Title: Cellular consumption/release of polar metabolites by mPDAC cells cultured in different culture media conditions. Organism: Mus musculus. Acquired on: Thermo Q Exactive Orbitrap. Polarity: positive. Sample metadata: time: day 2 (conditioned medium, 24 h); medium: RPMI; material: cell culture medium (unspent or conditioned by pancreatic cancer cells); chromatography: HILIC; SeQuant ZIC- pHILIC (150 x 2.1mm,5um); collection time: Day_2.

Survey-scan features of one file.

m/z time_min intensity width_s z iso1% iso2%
74.060 9.37 1.1e6 12 - - -
156.077 9.41 2.7e8 14 1 6 -
162.097 9.41 9.6e7 14 - - -
161.094 9.41 3.6e6 14 - - -
157.074 9.41 2.5e6 14 - - -
178.059 9.41 1.3e6 15 - - -
110.072 9.42 2.6e6 14 1 8 -
115.088 9.42 2.1e6 13 - - -
163.094 9.42 9.2e5 15 - - -
132.077 9.44 2.9e6 5 - - -
81.045 9.44 1.1e6 216 - - -
156.072 9.46 1.6e6 13 - - -
301.172 9.48 3.6e6 12 - - -
199.111 9.48 1.1e6 14 - - -
266.138 9.50 5.1e7 13 1 0 1
258.111 9.50 1.5e7 13 1 8 2
190.108 9.50 3.0e6 42 - - -
265.134 9.50 2.9e6 12 - - -
132.060 9.50 2.3e6 7 - - -
132.059 9.50 1.0e6 9 - - -
370.111 9.50 9.2e5 11 - - -
246.170 9.50 6.7e5 13 - - -
132.061 9.52 3.0e6 6 - - -
86.060 9.52 2.3e6 7 - - -
132.051 9.52 9.9e5 11 - - -
132.080 9.52 7.6e5 12 - - -
133.069 9.54 2.4e7 13 1 2 -
194.085 9.54 1.7e6 42 - - -
288.120 9.54 1.0e6 11 - - -
173.092 9.54 6.5e5 13 - - -
132.066 9.56 4.4e8 13 1 0 1
309.130 9.56 5.0e7 14 1 12 2
114.055 9.56 6.8e5 13 - - -
213.099 9.58 2.8e6 37 - - -
291.119 9.58 2.4e6 14 1 14 -
343.154 9.58 9.8e5 13 - - -
93.065 9.60 2.3e7 12 - - -
90.055 9.60 1.3e7 12 1 4 3
273.109 9.60 1.4e6 13 - - -
132.082 9.60 7.3e5 9 - - -
134.092 9.62 7.2e5 13 - - -
260.173 9.62 6.5e5 12 - - -
129.066 9.64 2.3e7 12 1 4 -
134.083 9.64 4.4e6 12 - - -
390.106 9.64 7.4e5 11 - - -
104.071 9.66 1.1e7 28 - - -
244.080 9.66 1.4e6 13 - - -
105.043 9.66 1.0e6 32 - - -
212.096 9.68 4.1e7 39 - - -
217.130 9.68 8.9e6 13 1 8 -
203.053 9.68 3.3e6 13 - - -
391.103 9.68 2.8e6 15 1 15 -
307.027 9.68 1.8e6 13 - - -
234.078 9.68 1.8e6 18 - - -
386.147 9.68 1.5e6 26 - - -
284.081 9.68 1.3e6 12 - - -
225.157 9.68 6.5e5 11 - - -
198.098 9.70 3.4e6 29 - - -
180.087 9.70 2.1e6 37 - - -
130.070 9.70 8.5e5 11 - - -
358.105 9.72 1.5e6 13 - - -
130.045 9.76 1.8e6 5 - - -
169.059 9.78 1.5e7 9 1 6 -
174.076 9.78 3.1e6 11 - - -
88.058 9.78 1.2e6 6 - - -
130.045 9.80 2.6e6 11 - - -
83.061 9.80 1.5e6 178 - - -
152.085 9.80 7.1e5 19 - - -
84.045 9.82 9.5e6 9 1 4 -
147.097 9.82 1.7e6 7 - - -
147.055 9.82 1.5e6 14 - - -
147.063 9.82 1.2e6 4 - - -
130.043 9.82 1.1e6 11 - - -
185.033 9.82 8.0e5 12 - - -
865.307 9.82 6.9e5 13 - - -
171.077 9.84 2.3e7 20 1 7 -
101.071 9.84 3.5e6 13 - - -
159.532 9.84 1.0e6 15 - - -
102.055 9.84 7.1e5 15 - - -
315.129 9.84 6.6e5 9 - - -
147.077 9.86 1.1e9 15 1 0 1
130.050 9.86 4.4e8 14 1 5 -
152.094 9.86 2.8e8 16 1 0 1
135.067 9.86 6.1e7 16 - - -
151.090 9.86 8.4e6 16 - - -
146.093 9.86 6.6e6 12 - - -
134.064 9.86 2.1e6 21 - - -
685.187 9.86 1.6e6 16 - - -
424.039 9.86 8.6e5 6 - - -
343.098 9.86 7.6e5 13 - - -
148.080 9.88 6.8e7 15 1 1 1
176.094 9.88 4.9e6 22 - - -
88.058 9.88 1.5e6 11 - - -
298.163 9.88 1.4e6 11 - - -
131.047 9.88 1.3e6 14 - - -
358.165 9.88 8.7e5 17 - - -
147.094 9.90 3.5e6 8 1 14 -
293.146 9.90 3.2e6 12 1 15 -
152.087 9.90 2.0e6 15 - - -
153.091 9.90 1.9e6 16 - - -
147.086 9.90 1.8e6 18 - - -
130.064 9.90 1.3e6 8 - - -
130.039 9.90 9.7e5 12 - - -
105.085 9.90 8.6e5 6 - - -
152.112 9.90 8.0e5 8 - - -
315.199 9.90 7.8e5 15 - - -
638.127 9.90 7.6e5 16 - - -
147.069 9.92 2.8e6 16 - - -
147.058 9.92 2.6e6 11 - - -
130.035 9.92 9.2e5 14 - - -
129.076 9.92 9.0e5 20 - - -
120.102 9.92 6.8e5 37 - - -
130.059 9.92 6.7e5 17 - - -
152.075 9.92 6.7e5 14 - - -
147.071 9.94 4.0e6 8 - - -
130.056 9.94 3.0e6 9 - - -
147.088 9.94 1.5e6 13 - - -
130.057 9.94 1.2e6 15 - - -
147.064 9.94 9.2e5 13 - - -
424.028 9.94 7.0e5 8 - - -
130.060 9.94 6.8e5 4 - - -
129.026 9.96 1.7e7 13 - - -
147.061 9.96 2.4e6 13 - - -
146.053 9.96 1.2e6 13 - - -
130.037 9.96 9.8e5 16 - - -
130.046 9.97 1.5e6 11 - - -
170.053 9.97 1.4e6 15 - - -
74.097 9.97 7.1e5 102 - - -
131.022 9.97 7.1e5 11 - - -
137.075 9.99 2.3e6 13 - - -
295.114 9.99 9.1e5 17 - - -
133.061 10.01 4.0e7 12 - - -
268.103 10.01 2.4e6 14 - - -
182.132 10.03 4.0e6 13 - - -
147.072 10.05 1.4e6 8 - - -
151.008 10.05 8.6e5 18 - - -
155.043 10.07 3.4e6 14 - - -
250.093 10.07 7.4e5 15 - - -
176.103 10.07 6.4e5 12 - - -
197.095 10.11 4.8e6 11 - - -
93.065 10.13 2.0e6 12 - - -
162.077 10.13 1.3e6 20 - - -
104.071 10.15 1.2e7 30 1 3 -
108.084 10.17 8.8e6 11 - - -
106.050 10.17 9.8e5 4 - - -
78.046 10.19 2.0e6 4 - - -
109.060 10.21 7.4e6 5 - - -
203.114 10.25 1.0e7 13 1 7 -
109.060 10.31 1.7e7 9 - - -
106.050 10.31 9.2e6 11 1 2 3
76.040 10.31 1.2e6 11 - - -
78.046 10.33 2.6e7 8 - - -
119.073 10.33 2.0e6 11 - - -
214.092 10.39 1.7e6 17 1 10 -
184.074 10.41 1.2e7 9 1 5 -
153.071 10.41 1.7e6 9 - - -
153.072 10.41 1.6e6 13 - - -
189.091 10.41 1.5e6 9 - - -
135.067 10.43 2.7e7 13 - - -
176.094 10.43 3.9e6 17 - - -
291.120 10.43 1.6e6 13 1 13 -
134.064 10.43 9.5e5 13 - - -
153.078 10.45 2.6e8 12 1 0 1
148.061 10.45 8.3e7 12 1 5 1
152.074 10.45 8.3e6 12 - - -
88.058 10.45 1.5e6 12 - - -
154.075 10.45 8.5e5 12 - - -
364.166 10.45 7.5e5 9 - - -
102.055 10.45 7.0e5 12 - - -
182.124 10.47 5.8e7 14 1 0 1
181.120 10.47 2.2e6 13 - - -
176.104 10.47 1.2e6 13 - - -
106.069 10.47 1.1e6 12 - - -
197.042 10.47 7.6e5 14 - - -
165.097 10.49 1.8e7 13 - - -
271.142 10.49 4.7e6 13 - - -
204.106 10.49 2.0e6 13 - - -
206.124 10.51 1.2e6 15 - - -
164.093 10.51 6.7e5 17 - - -
146.082 10.57 1.4e6 68 - - -
319.162 10.57 7.6e5 13 1 24 -
168.097 10.59 5.0e6 11 - - -
220.082 10.59 1.0e6 15 1 11 -
238.093 10.61 9.5e5 17 1 14 -
150.086 10.61 6.5e5 12 - - -
138.059 10.63 4.5e7 11 - - -
134.045 10.63 1.4e7 11 1 4 -
137.055 10.63 1.1e6 11 - - -
281.138 10.65 1.4e6 15 - - -
182.023 10.65 1.1e6 14 - - -
104.107 10.71 2.3e7 6 - - -
192.033 10.75 6.5e5 17 - - -
310.114 10.77 5.4e6 12 1 13 2
292.104 10.77 1.0e6 12 1 13 -
300.188 10.77 6.9e5 10 - - -
255.148 10.79 9.4e5 14 - - -
104.071 10.81 9.1e6 18 - - -
114.167 10.81 1.5e6 18 - - -
276.120 10.81 9.2e5 12 1 13 -
88.076 10.83 1.4e6 317 - - -
